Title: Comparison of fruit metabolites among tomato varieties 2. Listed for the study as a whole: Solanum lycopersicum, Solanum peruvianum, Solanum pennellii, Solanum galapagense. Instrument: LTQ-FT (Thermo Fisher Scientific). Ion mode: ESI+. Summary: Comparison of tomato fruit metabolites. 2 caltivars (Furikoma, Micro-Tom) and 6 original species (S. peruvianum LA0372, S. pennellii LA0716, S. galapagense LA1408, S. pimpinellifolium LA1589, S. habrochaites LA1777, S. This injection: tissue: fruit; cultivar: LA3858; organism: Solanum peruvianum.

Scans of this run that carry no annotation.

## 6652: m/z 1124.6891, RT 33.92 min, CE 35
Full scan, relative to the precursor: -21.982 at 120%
mz,intensity
1106.6447,24
1105.7441,10
1096.6677,3
1095.6831,2
1067.6138,3
1066.5614,100
1065.5490,39
1062.7020,2
1038.6143,3
1037.6260,2
995.5725,8
994.5630,3
949.6755,1
899.5671,2
898.4934,1
864.5839,1
863.5541,1

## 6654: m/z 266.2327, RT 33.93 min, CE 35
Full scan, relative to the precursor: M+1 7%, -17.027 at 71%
mz,intensity
249.1111,100
238.9628,1
237.9581,88
223.1447,5
203.0866,4
201.9966,55
174.8501,1
174.0026,8
167.0188,6
166.0086,9
137.9543,3

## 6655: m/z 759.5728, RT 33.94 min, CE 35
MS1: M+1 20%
mz,intensity
749.8599,29
712.7906,8
551.2049,6
504.4926,40
503.3445,59
502.5687,100
497.5235,97
496.3892,46
478.2810,96
471.2989,11
455.2128,17
448.2787,19
429.7250,12
415.2269,12
365.3298,25
325.7513,22
281.2617,21

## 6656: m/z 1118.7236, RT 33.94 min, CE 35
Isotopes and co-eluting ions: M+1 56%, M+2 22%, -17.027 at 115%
mz,intensity
1058.4446,17
969.4152,100
726.7843,33
521.4250,24
486.3335,6
380.1273,6

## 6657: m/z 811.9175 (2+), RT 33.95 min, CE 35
mz,intensity
1223.4500,9
1222.4382,4
1167.5061,5
1166.4980,15
1165.4817,12
1164.4980,5
1067.4797,8
1066.5072,8
1065.5063,5
995.3015,3
802.6475,6
794.9394,2
794.0991,13
788.9951,38
738.5098,3
737.4968,100
736.8093,55
728.9908,6
728.3121,5
723.5717,14
722.9221,5
682.0889,3
680.9482,51
680.1736,25
667.0623,11
666.1948,7
456.2254,3
308.2252,2

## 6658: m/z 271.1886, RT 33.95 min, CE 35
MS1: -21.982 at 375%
mz,intensity
253.2452,100
251.2400,4
243.0591,2
241.1072,8
239.1282,7
236.2153,2
235.2894,3
229.1729,6
215.2025,4
209.0312,4
207.0682,3
205.1429,3
197.0053,2
193.0330,7
172.8877,2
171.1885,13
158.1874,4
156.9087,2
155.0697,1
147.1478,3
137.1436,2
119.0501,2
111.0321,5
97.1224,5

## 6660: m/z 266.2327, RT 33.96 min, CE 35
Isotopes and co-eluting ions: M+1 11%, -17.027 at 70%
mz,intensity
257.7854,4
251.3024,1
249.0902,54
248.0387,3
239.0100,5
238.0512,100
224.1940,3
223.0722,2
206.8059,1
203.1622,5
202.1062,63
196.9661,3
195.9932,2
195.0848,2
174.1250,11
166.0862,13
138.0108,3

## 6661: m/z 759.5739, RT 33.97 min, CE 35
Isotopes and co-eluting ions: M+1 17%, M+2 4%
mz,intensity
740.8452,65
737.5271,30
701.5209,14
679.3713,37
643.5162,6
630.6004,26
576.4303,38
547.6234,13
521.3761,17
503.3699,30
502.4940,90
497.4036,94
496.4597,100
487.0020,75
479.4329,65
478.0641,85
416.0120,55
326.1284,19

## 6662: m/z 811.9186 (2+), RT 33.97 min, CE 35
mz,intensity
1223.5453,8
1222.6823,5
1221.6936,2
1167.5240,3
1166.4846,18
1165.5319,13
1164.4718,4
1067.5525,6
1066.5894,6
1065.4216,3
996.4797,3
802.4343,5
795.1087,3
794.1693,10
789.0200,26
738.4135,4
737.4374,100
736.6586,27
728.5313,5
724.0418,4
723.1514,15
681.4825,11
680.6105,63
671.6759,2
667.5092,3
666.7978,9
666.1771,5
308.0916,2

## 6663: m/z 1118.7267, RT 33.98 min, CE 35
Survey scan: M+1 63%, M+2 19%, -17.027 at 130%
mz,intensity
1058.1475,24
1040.6477,13
956.5625,100
930.1492,13
863.5873,46
793.6320,32
607.2024,24

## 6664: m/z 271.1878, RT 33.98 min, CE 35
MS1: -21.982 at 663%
mz,intensity
253.9808,2
253.2222,100
243.2425,2
239.8992,5
235.1472,1
230.0431,10
225.7828,3
224.9882,2
221.1515,6
215.1016,4
212.0106,2
211.0845,5
188.9550,5
187.2085,2
173.0619,2
171.0473,7
155.1571,6
147.1135,3
142.9518,3
133.1238,3
128.9623,2
123.8866,3
118.8684,1
116.1467,1
115.0553,2
111.1181,1
109.0975,1
97.0703,4

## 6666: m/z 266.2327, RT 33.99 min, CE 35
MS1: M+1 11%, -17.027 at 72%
mz,intensity
257.7258,8
250.9189,2
250.0017,5
249.0676,99
248.0454,7
243.1521,4
239.1235,7
238.0918,100
223.1777,4
222.1430,1
220.9278,3
220.1562,1
206.0966,1
202.8973,5
202.0413,47
174.1717,7
172.0726,1
167.0446,12
166.1611,7
146.0639,2
138.0721,5

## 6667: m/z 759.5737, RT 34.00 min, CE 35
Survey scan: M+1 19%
mz,intensity
743.6285,9
742.6016,28
741.5037,12
739.6182,43
723.1542,24
721.0912,8
639.0976,21
609.1561,43
576.7862,72
574.2607,9
520.9049,41
503.4644,76
502.2516,80
497.3689,100
496.4274,76
479.5372,27
478.4709,75
433.4432,13
342.2733,23
248.9678,8

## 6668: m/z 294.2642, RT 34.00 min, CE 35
mz,intensity
276.2068,2
249.0356,100
173.0497,2

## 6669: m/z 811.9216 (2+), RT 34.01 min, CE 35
mz,intensity
1223.6199,5
1222.6975,3
1167.5688,5
1166.5648,14
1165.5446,15
1164.4330,5
1067.4812,6
1066.6470,6
995.5701,4
803.1209,3
802.4377,3
795.0222,3
794.0773,12
788.9506,36
738.4459,3
737.4909,100
736.6262,34
728.2266,5
723.5068,14
722.7178,5
681.9969,4
680.9843,29
680.2274,24
671.8787,3
666.9453,12
666.2132,8
658.2089,3
308.1627,3

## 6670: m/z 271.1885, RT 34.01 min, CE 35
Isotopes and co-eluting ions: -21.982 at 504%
mz,intensity
253.1716,100
244.1497,22
242.9375,14
235.2572,10
215.0753,2
201.2501,3
197.1739,9
195.9795,2
190.1462,8
189.1398,2
181.1517,3
160.0132,5
139.1618,6
130.0790,5
127.0648,3
109.0519,5

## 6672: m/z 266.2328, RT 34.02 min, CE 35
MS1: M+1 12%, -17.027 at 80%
mz,intensity
261.0540,1
258.2545,3
249.1977,41
244.8747,5
239.0063,4
237.9281,100
224.9758,4
222.8087,4
222.1219,3
220.8561,2
202.9026,6
201.9295,71
192.1707,2
183.1943,2
173.9903,2
167.1375,5
166.1362,12
153.0066,2
118.8937,3
108.9361,2
83.0968,1

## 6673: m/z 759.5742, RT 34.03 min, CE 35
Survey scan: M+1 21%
mz,intensity
747.2460,21
742.5794,12
725.8431,16
716.1365,4
714.8845,6
701.5435,2
685.2639,6
644.7278,11
635.8633,8
634.4246,16
605.1285,5
575.2797,3
521.4857,6
520.1826,3
503.3407,10
502.4650,100
497.3794,19
496.5506,61
479.5110,12
478.3901,39
465.4263,9
425.1461,5
415.8480,4
378.2369,3
372.9553,7
342.1307,3
281.3086,4
264.9989,7

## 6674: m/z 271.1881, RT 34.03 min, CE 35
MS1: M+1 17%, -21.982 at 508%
mz,intensity
261.9991,2
253.2001,100
250.8765,7
243.2286,22
241.9002,7
240.1974,4
235.2040,1
229.7748,5
226.2103,13
225.1181,12
222.8920,3
213.1952,6
211.2442,25
209.0239,3
181.1315,3
170.8977,11
155.1812,2
153.1955,6
147.0078,8
128.9613,3
125.1281,4
109.0844,11
81.0282,2
77.0564,3

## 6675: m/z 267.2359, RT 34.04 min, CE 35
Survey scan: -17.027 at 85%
mz,intensity
250.1287,100
249.0829,62
240.0164,50
238.9993,27
237.1878,3
231.2439,4
229.2798,4
224.9603,4
221.1035,9
210.9818,5
205.1930,5
204.0540,11
203.0600,20
201.8826,13
200.2164,4
197.1912,3
176.0364,5
172.8990,3
171.0945,3
169.1366,3
167.9973,4
151.1553,6
149.0612,3
147.1116,4
139.1213,4
130.9985,3
121.1522,20
81.0587,4

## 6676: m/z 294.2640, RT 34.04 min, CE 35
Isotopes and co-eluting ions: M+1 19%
mz,intensity
249.0565,100
173.1612,3

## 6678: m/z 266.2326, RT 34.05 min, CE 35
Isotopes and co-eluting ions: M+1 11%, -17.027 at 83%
mz,intensity
249.1509,100
238.0856,26
225.0672,1
221.9524,1
203.0809,1
201.9839,17
174.2038,3
167.0766,1
166.0667,5

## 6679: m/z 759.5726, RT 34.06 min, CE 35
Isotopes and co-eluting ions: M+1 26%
mz,intensity
742.2032,8
711.8947,17
696.4739,13
672.1635,14
609.4252,17
576.7573,11
547.7570,13
520.5527,7
503.4575,49
502.4376,100
497.7301,15
496.9624,56
496.0461,34
479.5419,5
478.4017,40
446.3914,13
429.7831,5
421.8884,4
341.0383,17
278.0723,6

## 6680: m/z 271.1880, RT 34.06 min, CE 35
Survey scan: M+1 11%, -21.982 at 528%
mz,intensity
253.0584,100
243.1300,14
234.7588,6
231.0404,5
227.2047,8
225.9835,23
204.9849,3
199.2549,7
197.1310,6
181.1293,2
173.1216,6
169.1094,2
154.0531,3
147.1067,6
146.1444,9
139.0901,3
128.9966,20
127.1632,2
118.9278,6
80.9676,6
77.0901,5

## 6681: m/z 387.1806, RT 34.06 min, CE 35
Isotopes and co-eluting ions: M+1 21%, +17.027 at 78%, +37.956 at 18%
mz,intensity
377.7581,2
369.1167,29
358.9930,1
345.1212,2
332.8584,5
331.1224,1
324.2245,3
306.2822,3
283.0626,2
281.1263,100
265.0981,54
263.0334,78
250.1565,2
249.0340,3
245.2520,12
233.1992,19
223.0147,5
214.8666,2
214.2449,1
203.1461,14
185.1795,4
175.0202,1
145.1557,31
137.0672,10
135.0590,4
130.9706,1
127.0696,54
119.1446,45

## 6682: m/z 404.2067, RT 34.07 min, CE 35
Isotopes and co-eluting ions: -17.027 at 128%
mz,intensity
387.1898,100
386.3331,5
385.4352,41
381.8683,40
381.0390,19
375.9226,6
360.4186,8
359.0840,11
358.1432,37
355.9081,17
350.2950,8
342.3692,21
331.8021,10
286.3146,23
267.1573,3
263.9901,28
222.0074,4
206.0823,9
195.2258,20
171.0809,4
130.1030,7

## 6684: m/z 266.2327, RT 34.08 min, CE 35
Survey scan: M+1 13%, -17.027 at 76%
mz,intensity
249.1475,100
237.9835,30
223.2096,1
220.0681,1
203.0523,1
202.0710,18
195.0983,2
175.1192,2
174.1864,5
166.1293,6

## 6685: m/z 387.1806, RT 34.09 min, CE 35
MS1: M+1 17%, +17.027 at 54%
mz,intensity
369.2362,16
315.3537,2
283.1817,2
281.1420,100
265.1862,46
263.0459,61
259.1191,1
249.2350,1
245.0524,24
233.0598,31
223.1815,5
221.2117,2
214.8990,4
214.0520,2
203.2192,6
185.1438,2
157.1344,1
145.0896,19
137.0821,9
127.1318,54
119.1213,55

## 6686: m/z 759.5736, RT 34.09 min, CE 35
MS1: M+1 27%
mz,intensity
741.1801,100
618.6203,6
587.4604,40
576.3804,42
574.6006,40
520.0172,31
503.5126,48
502.4348,72
497.3132,49
496.3183,59
479.4707,34
478.5049,48
342.1370,12
283.3278,50

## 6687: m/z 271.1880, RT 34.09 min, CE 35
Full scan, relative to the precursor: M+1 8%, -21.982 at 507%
mz,intensity
253.2720,100
243.2180,4
212.1474,3
210.9314,16
204.1793,9
189.2375,11
174.8824,5
163.1744,7
155.1698,11
151.1400,1
147.1460,26
131.1303,1
127.1318,4
112.9812,8
97.0628,6

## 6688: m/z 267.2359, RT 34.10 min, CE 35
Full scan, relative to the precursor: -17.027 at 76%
mz,intensity
264.9204,9
258.1449,91
251.0235,14
250.0744,52
249.1979,100
239.9905,79
238.8812,77
237.8405,12
225.9531,12
225.1016,49
223.1781,27
221.1257,47
211.2520,29
204.1766,38
203.0569,55
201.9247,8
197.0770,9
176.1789,14
175.0380,15
169.2211,9
167.0102,23
160.9481,7
159.1791,7
147.1887,16
138.9347,6
130.8795,8
130.0518,11
128.9629,10

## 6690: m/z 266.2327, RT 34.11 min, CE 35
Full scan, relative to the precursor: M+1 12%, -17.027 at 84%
mz,intensity
258.2761,2
251.1200,1
249.0483,25
248.0398,6
239.0791,6
238.0549,100
223.0322,8
221.9968,4
212.2033,7
203.1838,4
202.0784,55
199.2241,2
194.9404,1
174.1753,9
167.0202,11
166.1075,5

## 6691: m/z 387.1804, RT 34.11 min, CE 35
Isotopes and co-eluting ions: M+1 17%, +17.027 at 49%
mz,intensity
369.2289,10
338.4098,2
326.9685,4
297.1506,1
281.1373,100
267.3241,1
265.1730,35
263.1159,63
249.1361,1
245.0382,19
232.9609,26
223.2607,3
214.8622,4
203.0538,8
185.1431,2
173.0673,5
157.0084,2
154.8378,1
145.0417,18
137.0656,15
129.1021,1
127.1463,55
119.0500,37

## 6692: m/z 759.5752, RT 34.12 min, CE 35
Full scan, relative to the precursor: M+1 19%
mz,intensity
619.5052,31
618.2233,7
587.2911,12
576.2893,28
574.4407,38
547.3708,16
521.4794,26
503.4214,47
502.2504,99
497.1839,19
496.2896,100
479.6730,81
479.0533,44
478.1528,7
456.6777,11
443.0794,11
415.2974,39
373.3192,20
339.2745,8

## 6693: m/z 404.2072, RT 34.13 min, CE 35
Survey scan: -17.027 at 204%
mz,intensity
394.7999,30
390.2586,18
389.1804,21
387.0392,100
386.2442,6
385.2559,29
376.7691,48
372.4608,19
369.3899,6
363.4218,26
358.8010,20
357.2863,9
343.9128,32
329.1201,20
324.6555,16
301.1996,6
287.1982,34
276.2977,12
267.3095,6
262.2895,18
224.1176,17
195.1702,19
121.1181,6

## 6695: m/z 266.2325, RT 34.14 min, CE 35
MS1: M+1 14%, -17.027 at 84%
mz,intensity
257.9408,4
251.0941,1
249.2417,16
248.1088,3
239.0255,4
237.9557,100
229.9219,4
225.0727,2
222.1947,4
206.0348,3
203.1959,3
202.0754,57
174.1644,5
166.9160,6
165.9683,12

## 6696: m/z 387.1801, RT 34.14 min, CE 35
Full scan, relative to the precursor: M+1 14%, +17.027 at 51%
mz,intensity
377.3935,4
369.7265,7
369.1228,15
331.0395,2
327.9709,8
326.3925,10
303.3024,3
298.2722,1
296.1308,3
281.1479,100
265.1226,33
263.0200,91
248.9596,2
247.1464,1
245.0378,24
233.0764,47
223.0706,6
202.9383,7
197.1958,2
193.0430,1
185.0783,2
144.9644,10
137.1147,25
135.1340,3
127.0540,63
124.9993,1
119.1496,59

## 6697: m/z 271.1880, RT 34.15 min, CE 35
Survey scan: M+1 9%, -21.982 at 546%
mz,intensity
253.7844,14
253.1465,100
215.1030,5
207.1356,8
157.0091,8
133.1561,2
109.0223,5

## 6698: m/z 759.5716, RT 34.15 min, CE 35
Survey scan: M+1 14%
mz,intensity
715.0327,8
702.2346,14
649.1243,39
615.6376,19
609.4362,19
596.2287,7
579.0455,7
577.3891,5
576.4378,35
574.4005,8
520.1886,17
503.3860,100
502.3829,98
497.5128,48
496.2948,63
479.4374,50
478.4599,29
465.2608,17
447.1273,13
445.8145,11
443.3859,16
418.8331,21
354.8822,9
280.9961,10
232.9275,5

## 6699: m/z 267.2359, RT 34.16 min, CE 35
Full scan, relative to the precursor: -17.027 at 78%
mz,intensity
258.2803,30
250.0642,86
249.0972,100
239.9976,76
238.9715,66
237.9993,7
235.2401,6
231.0757,8
226.2643,7
225.1071,9
221.0740,5
211.0404,12
206.7901,7
204.0636,23
203.2221,31
202.1214,19
197.0763,4
168.1826,13
155.1440,5
147.0942,15
138.9367,5
136.9365,8
131.1720,5
129.0745,9
121.1473,37
113.0234,4
110.9130,12
105.1100,16

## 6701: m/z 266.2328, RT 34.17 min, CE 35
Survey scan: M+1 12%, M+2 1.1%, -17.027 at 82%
mz,intensity
257.8815,2
249.1421,100
238.1232,5
202.0747,5
166.1014,1

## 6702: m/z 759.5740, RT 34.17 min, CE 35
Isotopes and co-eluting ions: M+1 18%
mz,intensity
740.5629,4
728.9455,5
722.2062,15
645.9482,10
611.4500,28
597.3226,9
587.3240,36
576.5421,11
574.2239,25
569.2531,5
514.2239,9
503.5195,46
502.5317,4
497.1863,27
496.1312,100
495.0629,16
491.3330,11
479.5367,20
478.5328,20
444.4756,3
281.9951,4

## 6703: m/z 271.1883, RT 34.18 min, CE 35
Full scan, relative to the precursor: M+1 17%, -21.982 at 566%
mz,intensity
257.0204,10
254.0726,8
253.1329,100
243.0965,4
241.2513,17
239.2164,5
215.1311,15
199.1240,5
182.0583,9
178.9750,24
175.0177,23
171.1357,4
164.9178,14
147.1938,33
109.1082,21

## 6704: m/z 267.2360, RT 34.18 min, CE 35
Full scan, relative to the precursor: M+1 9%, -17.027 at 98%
mz,intensity
258.9234,11
258.1609,20
253.0734,3
252.0488,3
251.1927,5
250.2547,10
249.2365,100
240.0490,50
239.0970,64
238.1934,9
222.8882,5
221.1501,13
212.0160,3
211.1785,9
204.1303,17
203.1547,16
202.1187,20
189.2193,3
177.0484,7
174.9724,6
169.1867,5
167.0454,10
166.0436,3
155.2051,5
149.1500,3
129.1093,7
121.1586,14
105.1414,10

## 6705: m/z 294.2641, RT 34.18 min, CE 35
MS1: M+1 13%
mz,intensity
249.0720,100
173.1510,3

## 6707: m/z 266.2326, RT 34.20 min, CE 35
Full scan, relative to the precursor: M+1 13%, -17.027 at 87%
mz,intensity
257.9133,6
249.0812,100
238.0541,36
222.1957,2
210.0439,1
203.1082,1
202.0997,19
196.0289,1
167.1929,2
166.0889,6
138.1133,1

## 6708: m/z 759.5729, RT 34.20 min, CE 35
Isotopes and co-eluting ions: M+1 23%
mz,intensity
744.3995,4
740.9445,13
715.3336,8
713.1375,25
642.4540,3
576.6437,4
574.3874,10
546.6499,6
521.4116,3
520.1207,8
503.3306,67
502.2679,45
497.2929,43
496.2029,57
479.4239,42
478.4303,100
444.0958,19
439.3555,5
365.3622,17

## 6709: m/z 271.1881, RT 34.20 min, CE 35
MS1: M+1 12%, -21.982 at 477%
mz,intensity
254.2778,85
239.2279,23
228.9014,22
225.1876,43
209.2375,34
177.9254,35
143.1803,65
140.9743,100
126.0152,52
118.9139,41
84.9559,20

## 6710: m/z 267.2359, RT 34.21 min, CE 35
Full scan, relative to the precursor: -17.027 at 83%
mz,intensity
258.2573,5
251.1348,4
250.1542,25
249.2314,100
239.9171,22
239.0032,17
237.2625,1
226.1337,3
225.2438,4
213.2070,2
211.1929,8
207.2030,2
203.9929,8
203.1499,6
202.1169,5
177.0563,4
174.2059,3
167.8916,3
166.1857,4
165.1402,1
152.9909,1
149.1405,2
144.9333,1
137.1664,2
123.0793,2
121.1365,7
109.1312,2
80.9275,2

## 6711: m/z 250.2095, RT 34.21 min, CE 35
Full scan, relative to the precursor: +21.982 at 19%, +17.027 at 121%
mz,intensity
235.1578,2
232.1731,15
229.1920,1
220.0474,1
185.9708,7
174.9893,7
174.0553,100
173.0135,46
136.1590,4
135.0809,2
118.1429,4
116.0716,43
114.8834,33
93.0604,1
85.8802,1

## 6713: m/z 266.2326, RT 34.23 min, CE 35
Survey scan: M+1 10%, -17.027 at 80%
mz,intensity
249.1134,100
238.0749,11
223.1855,1
202.1225,7
